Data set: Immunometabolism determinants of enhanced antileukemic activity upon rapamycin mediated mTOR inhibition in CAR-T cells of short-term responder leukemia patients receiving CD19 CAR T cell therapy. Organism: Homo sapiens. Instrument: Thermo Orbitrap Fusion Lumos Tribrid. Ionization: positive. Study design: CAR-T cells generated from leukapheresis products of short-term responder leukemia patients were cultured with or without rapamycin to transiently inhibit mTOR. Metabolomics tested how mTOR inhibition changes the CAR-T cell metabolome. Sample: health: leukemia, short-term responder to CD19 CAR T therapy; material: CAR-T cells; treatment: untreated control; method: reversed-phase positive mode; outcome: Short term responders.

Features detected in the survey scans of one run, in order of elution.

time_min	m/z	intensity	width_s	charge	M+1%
2.08	190.9931	3.0e5	27	-	-
2.09	334.0430	6.1e5	13	2	32
2.09	123.0804	5.5e5	21	-	-
2.09	238.9278	3.1e5	19	-	-
2.10	140.9821	3.9e5	12	-	-
2.11	344.1339	6.4e5	12	-	-
2.11	128.0192	5.5e5	10	-	-
2.11	326.1234	4.0e5	9	-	-
2.12	125.9862	7.8e5	10	-	-
2.12	151.0353	4.0e5	28	1	13
2.14	128.9507	1.0e6	14	-	-
2.14	139.9633	7.2e5	9	-	-
2.14	172.9564	6.3e5	6	-	-
2.14	131.9298	5.0e5	22	-	-
2.14	154.9902	4.0e5	48	-	-
2.14	131.9743	3.2e5	62	-	-
2.14	142.9620	3.1e5	6	-	-
2.14	223.9884	3.1e5	36	-	-
2.16	105.0483	4.6e5	2	-	-
2.18	104.0421	6.3e5	2	-	-
2.19	126.1364	7.9e5	2	-	-
2.19	130.0498	4.4e5	4	-	-
2.19	244.0234	3.1e5	8	-	-
2.20	267.0801	1.6e6	6	1	17
2.20	239.9866	8.3e5	9	-	-
2.20	395.9990	6.3e5	7	1	13
2.20	191.0339	5.9e5	9	1	13
2.20	328.0328	3.5e5	7	-	-
2.20	179.0166	3.5e5	10	-	-
2.20	122.0331	3.4e5	7	-	-
2.20	333.9989	3.2e5	7	-	-
2.21	405.1094	1.6e6	5	1	14
2.21	167.0229	1.4e6	6	1	5
2.21	202.9968	1.1e6	8	-	-
2.21	202.0325	9.2e5	8	-	-
2.21	263.0026	7.2e5	9	-	-
2.21	381.0344	5.6e5	7	1	13
2.21	221.9762	5.6e5	9	-	-
2.21	211.9916	5.4e5	6	-	-
2.21	298.0228	5.0e5	5	-	-
2.21	339.0487	3.1e5	5	-	-
2.21	306.0422	3.1e5	6	-	-
2.22	145.0410	5.8e5	6	-	-
2.22	289.0751	5.8e5	6	1	12
2.22	340.0563	5.6e5	5	-	-
2.22	344.0275	4.8e5	5	1	14
2.22	285.0908	3.5e5	6	1	17
2.22	429.0895	3.4e5	5	1	25
2.22	297.0349	3.2e5	5	-	-
2.22	261.0318	3.2e5	7	-	-
2.22	115.9641	3.1e5	13	-	-
2.23	105.0484	1.4e6	5	-	-
2.23	104.0421	1.2e6	3	-	-
2.23	389.1317	5.2e5	5	1	32
2.23	235.0078	4.6e5	7	-	-
2.23	103.0359	3.9e5	5	-	-
2.23	305.0423	3.7e5	6	-	-
2.23	259.0081	3.2e5	7	-	-
2.24	322.0769	1.2e6	7	1	17
2.24	344.0587	5.2e5	7	-	-
2.25	274.9552	6.1e5	9	-	-
2.25	203.0079	3.9e5	5	-	-
2.26	181.0261	1.2e6	5	1	17
2.26	226.0841	9.6e5	5	1	7
2.28	126.1365	6.5e5	8	-	-
2.29	132.1018	6.1e5	2	-	-
2.29	343.1470	5.8e5	5	1	14
2.31	118.0862	1.3e6	11	-	-
2.33	198.0873	1.8e6	6	1	7
2.34	130.9664	6.7e5	10	-	-
2.35	125.9862	8.6e5	5	1	4
2.35	118.9426	4.6e5	13	-	-
2.35	169.9773	3.3e5	54	-	-
2.37	135.9453	4.9e5	13	-	-
2.38	128.9508	1.1e6	10	1	3
2.41	128.0193	5.7e5	6	-	-
2.42	388.1095	1.2e6	8	2	30
2.43	137.1325	4.9e5	9	-	-
2.47	128.0192	5.7e5	5	-	-
2.47	135.9453	5.4e5	4	-	-
2.48	118.0862	1.4e6	14	-	-
2.50	184.9856	9.6e5	74	1	6
2.50	110.0087	4.1e5	18	-	-
2.51	159.9691	1.9e6	50	-	-
2.51	128.9508	1.1e6	5	-	-
2.51	193.9300	5.9e5	34	-	-
2.51	140.9617	3.3e5	17	-	-
2.53	172.9772	2.9e5	175	-	-
2.56	126.1364	5.3e5	4	-	-
2.58	128.9508	1.1e6	9	-	-
2.58	268.1041	8.3e5	6	1	13
2.60	135.9454	5.7e5	7	-	-
2.62	137.1324	4.7e5	5	-	-
2.63	126.1365	5.0e5	4	-	-
2.65	135.9453	5.5e5	4	-	-
2.67	128.0193	5.9e5	15	-	-
2.67	126.1364	4.7e5	4	-	-
2.68	137.1324	4.9e5	3	-	-
2.70	128.9507	1.1e6	8	-	-
2.71	365.1124	5.0e5	7	1	12
2.71	138.9860	4.9e5	66	-	-
2.72	118.0862	1.5e6	33	-	-
2.72	123.0804	5.1e5	11	-	-
2.74	130.9664	7.3e5	15	-	-
2.75	118.9426	6.6e5	46	-	-
2.75	139.9633	6.2e5	8	-	-
2.75	139.9877	4.5e5	44	-	-
2.75	111.9683	3.1e5	48	-	-
2.78	137.9869	6.0e5	106	-	-
2.81	167.1630	5.0e5	8	1	8
2.83	137.1325	5.1e5	4	-	-
2.86	128.9508	1.0e6	5	-	-
2.88	294.1550	1.7e6	28	1	15
2.88	126.1364	4.0e5	4	-	-
2.91	128.9507	1.0e6	6	1	3
2.91	128.0192	6.1e5	8	-	-
2.92	218.1388	2.2e6	6	1	11
2.95	126.1365	3.6e5	14	-	-
2.96	137.1325	5.0e5	13	-	-
2.98	128.0192	6.1e5	8	-	-
3.00	128.9508	1.0e6	11	-	-
3.00	130.9664	6.5e5	7	-	-
3.04	137.0458	9.8e5	3	-	-
3.07	110.0087	4.2e5	46	-	-
3.09	128.0192	5.8e5	4	-	-
3.10	137.0458	1.8e6	7	1	6
3.10	291.0702	3.5e5	7	-	-
3.11	269.0881	5.0e5	7	1	11
3.11	123.0804	5.0e5	3	-	-
3.12	137.1325	5.1e5	6	-	-
3.13	156.9660	4.7e5	175	-	-
3.14	276.1441	1.2e6	29	-	-
3.14	128.0192	5.6e5	4	-	-
3.15	113.9637	2.1e6	12	-	-
3.15	140.9821	4.2e5	55	-	-
3.16	130.9664	7.3e5	7	-	-
3.18	126.1364	3.3e5	3	-	-
3.23	126.1364	3.5e5	4	-	-
3.26	123.0804	4.9e5	9	-	-
3.27	128.0193	6.2e5	7	1	17
3.28	118.9426	5.1e5	4	-	-
3.30	140.9821	4.0e5	7	-	-
3.33	128.9508	1.0e6	8	-	-
3.33	128.0192	6.5e5	14	-	-
3.33	123.0804	4.8e5	6	-	-
3.34	110.0087	4.0e5	4	-	-
3.35	138.9860	5.4e5	64	-	-
3.35	176.9720	4.1e5	197	-	-
3.35	102.9702	2.9e5	4	-	-
3.36	135.9454	9.4e5	45	-	-
3.36	140.9820	4.0e5	6	-	-
3.42	137.1325	5.3e5	17	-	-
3.43	118.0862	1.5e6	17	-	-
3.43	128.9508	9.5e5	12	-	-
3.43	118.9426	6.0e5	11	-	-
3.44	140.9821	4.1e5	8	-	-
3.46	125.9862	9.0e5	51	-	-
3.52	118.9426	6.1e5	4	-	-
3.53	118.0862	1.5e6	34	-	-
3.53	135.9454	1.0e6	4	-	-
3.54	110.0087	4.3e5	15	-	-
3.56	126.1365	3.1e5	112	-	-
3.58	114.9713	4.4e5	182	-	-
3.59	128.0192	6.4e5	4	-	-
3.59	140.9820	3.9e5	4	-	-
3.61	128.9508	9.2e5	4	-	-
3.61	123.0804	5.1e5	26	-	-
3.66	113.9637	1.8e6	4	-	-
3.66	137.1325	5.3e5	9	-	-
3.71	118.9426	6.9e5	10	-	-
3.73	113.9637	1.9e6	7	-	-
3.73	102.9703	3.4e5	8	-	-
3.74	107.9504	3.0e5	20	-	-
3.78	113.9637	1.9e6	16	-	-
3.78	128.9507	9.1e5	14	-	-
3.78	130.9664	6.5e5	36	-	-
3.79	118.9426	7.5e5	6	-	-
3.79	217.9596	3.3e5	145	-	-
3.80	140.9821	3.9e5	18	-	-
3.84	137.1325	5.7e5	5	-	-
3.89	116.9662	1.8e6	82	-	-
3.89	128.0192	6.6e5	14	-	-
3.89	107.9504	3.1e5	3	-	-
3.91	137.1325	5.5e5	3	-	-
3.93	107.9504	3.1e5	2	-	-
3.95	128.9508	9.2e5	14	-	-
3.97	110.0087	4.0e5	4	-	-
3.97	140.9821	3.8e5	22	-	-
4.03	128.0192	6.0e5	4	-	-
4.03	137.1325	5.5e5	7	-	-
4.03	138.9860	4.6e5	72	-	-
4.03	123.0804	4.5e5	22	-	-
4.03	113.0597	3.5e5	5	-	-
4.05	110.0087	4.2e5	9	-	-
4.09	113.9636	1.6e6	3	-	-
4.09	128.0192	6.1e5	4	-	-
4.10	118.0862	1.4e6	7	-	-
4.10	118.9426	9.9e5	14	-	-
4.10	128.9507	8.3e5	4	-	-
4.11	467.8005	4.1e5	4	-	-
4.12	125.9862	9.1e5	76	1	4
4.14	135.9454	1.4e6	36	-	-
4.14	128.9507	7.9e5	15	-	-
4.15	116.9662	1.8e6	11	-	-
4.15	128.0192	6.2e5	4	-	-
4.16	137.1325	6.1e5	8	-	-
4.17	107.9504	3.4e5	9	-	-
4.19	113.9637	1.7e6	9	-	-
4.21	128.0192	5.9e5	7	-	-
4.24	137.9869	4.9e5	51	-	-
4.27	163.9403	1.3e6	66	-	-
4.31	467.8009	3.3e5	3	-	-
4.33	110.0087	3.9e5	15	-	-
4.35	107.9504	4.0e5	13	-	-
4.37	113.9637	1.7e6	5	-	-
4.37	128.9508	7.0e5	12	-	-
4.37	128.0193	5.9e5	9	-	-
4.37	102.9703	5.3e5	26	-	-
4.37	140.9821	3.5e5	13	1	16
4.38	137.1325	6.2e5	12	-	-
4.42	102.9702	6.0e5	4	-	-
4.46	113.9637	1.7e6	15	-	-
4.47	136.9532	4.0e5	30	-	-
4.54	140.9820	3.3e5	8	1	19
4.55	128.0192	5.1e5	6	-	-
4.57	102.9702	5.7e5	11	-	-
4.57	467.8007	3.7e5	4	-	-
4.58	107.9504	4.8e5	25	-	-
4.59	126.9505	3.3e5	37	-	-
4.63	137.1325	6.3e5	9	-	-
4.63	128.0192	5.0e5	4	-	-
4.64	136.9531	4.1e5	6	-	-
4.66	128.9507	6.5e5	8	-	-
4.66	110.0087	3.1e5	5	-	-
4.67	141.0910	3.1e5	170	-	-
4.69	113.9637	1.5e6	9	-	-
4.69	128.0192	5.1e5	4	-	-
4.70	135.9454	2.1e6	33	-	-
4.71	137.1325	5.9e5	4	-	-
4.72	118.0862	1.6e6	53	-	-
4.75	126.9505	3.4e5	10	-	-
4.77	128.9507	6.5e5	7	-	-
4.78	140.9821	3.1e5	9	-	-
4.79	128.0193	4.9e5	7	-	-
4.82	102.9702	6.0e5	8	-	-
4.86	128.0192	5.0e5	5	-	-
4.86	107.9504	4.9e5	7	-	-
4.87	118.9426	1.7e6	59	-	-
4.90	357.0671	1.6e6	278	-	-
4.90	163.9403	1.8e6	39	1	3
4.90	128.9507	6.7e5	11	-	-
4.90	136.9532	4.8e5	17	-	-
4.91	128.0192	5.2e5	34	-	-
4.91	110.0087	3.4e5	15	-	-
4.92	102.9702	7.0e5	8	-	-
4.93	121.0841	3.3e5	2	-	-
4.96	137.1325	6.1e5	8	-	-
4.99	113.9637	1.4e6	15	-	-
4.99	125.9862	8.6e5	17	-	-
5.00	107.9504	4.9e5	4	-	-
5.02	163.9403	1.8e6	6	-	-
5.02	144.9611	7.7e5	72	-	-
5.05	118.0862	1.5e6	3	-	-
5.05	102.9702	6.2e5	3	-	-
5.05	140.9821	3.2e5	9	-	-
5.06	128.9507	6.1e5	5	-	-
5.06	136.9531	4.7e5	6	-	-
5.08	102.9702	6.8e5	5	-	-
5.09	113.9637	1.3e6	2	1	3
5.09	120.0808	6.7e5	4	-	-
5.09	132.0524	6.2e5	4	-	-
5.10	118.0863	1.4e6	7	-	-
5.10	126.9505	3.8e5	23	-	-
5.11	113.9636	1.2e6	2	1	4
5.11	227.2191	3.2e5	215	-	-
5.12	104.0575	1.2e6	3	-	-
5.15	128.9507	5.4e5	4	-	-
5.19	168.0862	1.3e6	4	-	-
5.19	123.0804	4.9e5	13	-	-
5.19	139.1118	2.9e5	216	-	-
5.20	135.9453	2.2e6	7	-	-
5.20	118.9427	1.7e6	17	-	-
5.20	137.1325	6.7e5	29	-	-
5.21	121.0778	1.1e6	8	-	-
5.21	102.9702	6.1e5	4	-	-
5.22	121.0777	1.2e6	2	-	-
5.22	167.1075	5.7e5	7	-	-
5.23	151.0664	4.5e5	9	-	-
5.24	122.0680	7.8e5	9	-	-
5.24	183.0847	5.0e5	9	-	-
5.24	285.0098	3.6e5	74	-	-
5.25	113.9637	1.3e6	12	-	-
5.25	168.0893	9.9e5	6	-	-
5.25	211.0535	8.6e5	9	-	-
5.25	169.4332	2.9e5	9	-	-
5.26	168.0863	2.1e6	7	-	-
5.26	389.1116	7.6e5	442	-	-
5.26	149.0449	4.1e5	293	-	-
5.26	387.0912	4.0e5	7	-	-
5.26	188.0682	3.4e5	9	-	-
5.26	543.1710	3.0e5	6	-	-
5.26	155.1067	2.9e5	222	-	-
5.26	268.9784	2.9e5	212	-	-
5.27	552.1663	4.8e5	6	-	-
5.27	211.0795	4.4e5	8	-	-
5.27	205.0456	3.9e5	8	-	-
5.27	265.0381	3.8e5	10	-	-
5.27	149.0790	3.5e5	11	-	-
5.27	553.1721	3.3e5	6	-	-
5.27	432.0885	2.9e5	9	-	-
5.28	121.0882	1.7e6	11	-	-
5.28	108.0525	1.6e6	9	-	-
5.28	333.1719	1.4e6	8	1	20
5.28	125.9862	9.2e5	22	-	-
5.28	123.0907	6.8e5	9	-	-
5.28	121.0937	5.0e5	9	-	-
5.28	267.0145	4.9e5	12	-	-
5.28	111.0805	3.1e5	8	-	-
5.28	122.0899	2.9e5	10	-	-
5.28	170.0966	2.9e5	11	-	-
5.28	119.0685	1.2e6	9	-	-
5.28	120.0764	1.0e6	9	-	-
5.28	122.0810	9.2e5	9	-	-
5.28	251.0421	4.8e5	12	-	-
5.28	121.0739	4.5e5	6	-	-
5.28	355.1538	3.6e5	6	-	-
5.28	283.0304	3.1e5	166	-	-
5.28	574.1469	3.1e5	9	-	-
5.28	129.1274	3.0e5	230	-	-
5.30	537.2010	3.3e5	8	-	-
5.30	227.0224	3.1e5	190	-	-
5.30	167.1098	4.4e5	10	-	-
5.32	117.9347	2.9e5	162	-	-
5.33	128.9507	5.8e5	12	-	-
5.34	135.9453	2.1e6	4	-	-
5.34	110.0087	4.0e5	35	-	-
5.37	102.9702	6.7e5	10	-	-
5.38	123.0803	4.9e5	15	-	-
5.38	140.9820	3.2e5	17	-	-
5.41	118.0862	1.5e6	4	-	-
5.41	102.9702	7.0e5	10	-	-
5.42	163.9404	2.0e6	31	-	-
5.43	245.2296	8.6e5	243	-	-
5.44	107.9504	5.2e5	8	-	-
5.46	113.9637	1.4e6	5	-	-
5.46	125.9862	8.4e5	8	-	-
5.47	118.0862	1.4e6	20	-	-
5.48	140.9820	3.0e5	7	-	-
5.52	128.0192	4.8e5	3	-	-
5.55	115.9700	3.4e5	43	-	-
5.57	113.9637	1.3e6	9	-	-
5.60	125.9862	8.4e5	23	-	-
5.60	123.0804	4.6e5	10	-	-
5.61	102.9702	7.5e5	4	-	-
5.61	107.9504	5.2e5	4	-	-
5.61	128.0192	4.9e5	6	-	-
5.64	140.9820	3.1e5	8	-	-
5.68	113.9637	1.2e6	4	-	-
5.71	107.9504	4.9e5	6	-	-
5.71	138.9860	4.0e5	39	-	-
5.71	110.0087	3.3e5	83	-	-
5.74	107.9504	5.3e5	11	-	-
5.77	137.1325	6.4e5	13	-	-
5.78	123.0804	4.8e5	13	-	-
5.81	113.9637	1.3e6	15	-	-
5.82	163.9403	2.0e6	26	-	-
5.83	102.9702	7.5e5	8	-	-
5.84	126.9505	4.2e5	45	-	-
5.84	140.9821	3.2e5	10	-	-
5.89	102.9702	7.2e5	4	-	-
5.89	115.9700	2.9e5	15	-	-
5.91	137.1325	6.6e5	15	-	-
5.91	128.0192	4.8e5	18	-	-
5.94	107.9504	5.1e5	3	-	-
5.95	125.9862	9.4e5	15	-	-
5.95	123.0804	4.3e5	6	-	-
5.95	126.9505	4.0e5	5	-	-
5.96	128.0192	4.4e5	4	-	-
6.00	102.9702	7.3e5	4	-	-
6.02	118.0862	1.4e6	4	-	-
6.02	225.0607	5.4e5	192	-	-
6.02	107.9504	5.2e5	6	-	-
6.05	123.0804	4.4e5	16	-	-
6.08	329.1424	3.0e5	14	-	-
6.12	113.9637	1.2e6	8	-	-
6.12	140.9821	3.1e5	12	1	14
6.13	102.9702	7.6e5	9	-	-
6.13	128.0192	4.5e5	14	-	-
6.16	136.9532	5.4e5	73	-	-
6.17	137.1325	6.3e5	8	-	-
6.18	358.0675	3.9e5	247	-	-
6.23	137.1324	6.3e5	4	-	-
6.26	113.9637	1.4e6	18	1	3
6.26	107.9504	5.5e5	6	-	-
6.27	118.0862	1.5e6	61	-	-
6.27	125.9862	8.7e5	13	-	-
6.27	102.9703	7.9e5	7	-	-
6.31	137.1325	5.8e5	6	-	-
6.37	107.9504	5.4e5	14	-	-
6.37	128.0192	4.6e5	7	-	-
